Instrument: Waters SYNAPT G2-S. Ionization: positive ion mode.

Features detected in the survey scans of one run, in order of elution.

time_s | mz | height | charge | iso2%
958 | 834.6901 | 1.0e3 | - | -
958 | 640.5883 | 8.4e2 | - | -
958 | 591.5346 | 7.5e2 | - | -
958 | 237.0793 | 7.3e2 | - | -
958 | 833.6635 | 6.5e2 | - | -
958 | 291.9942 | 6.0e2 | - | -
958 | 252.1967 | 5.3e2 | - | -
958 | 773.6236 | 4.4e2 | - | -
962 | 577.5180 | 4.8e3 | 1 | -
962 | 223.0640 | 1.7e3 | - | -
962 | 668.6188 | 1.6e3 | 1 | -
962 | 369.3504 | 1.2e3 | - | -
962 | 815.7080 | 9.2e2 | 1 | -
962 | 801.6984 | 8.7e2 | - | -
962 | 313.2739 | 7.0e2 | - | -
962 | 752.2416 | 6.4e2 | - | -
962 | 209.0304 | 4.7e2 | - | -
962 | 774.6667 | 3.5e2 | - | -
966 | 603.5328 | 2.7e3 | 1 | -
966 | 838.7957 | 2.2e3 | - | -
966 | 829.7281 | 1.3e3 | - | -
966 | 737.6369 | 8.9e2 | - | -
966 | 120.9827 | 7.8e2 | - | -
966 | 801.6468 | 7.4e2 | 1 | -
966 | 195.1221 | 6.5e2 | - | -
966 | 601.5259 | 6.5e2 | - | -
966 | 120.1021 | 4.6e2 | - | -
966 | 234.1858 | 4.6e2 | - | -
966 | 222.0851 | 4.2e2 | - | -
971 | 838.7814 | 3.4e3 | 1 | -
971 | 503.1064 | 3.0e3 | - | -
971 | 565.5165 | 2.2e3 | 1 | -
971 | 579.5320 | 2.0e3 | 1 | -
971 | 604.5342 | 9.3e2 | - | -
971 | 638.6071 | 6.6e2 | - | -
971 | 759.5593 | 5.9e2 | - | -
971 | 490.0551 | 4.3e2 | - | -
971 | 731.5238 | 4.1e2 | - | -
971 | 441.3176 | 4.0e2 | - | -
974 | 605.5464 | 1.2e3 | - | -
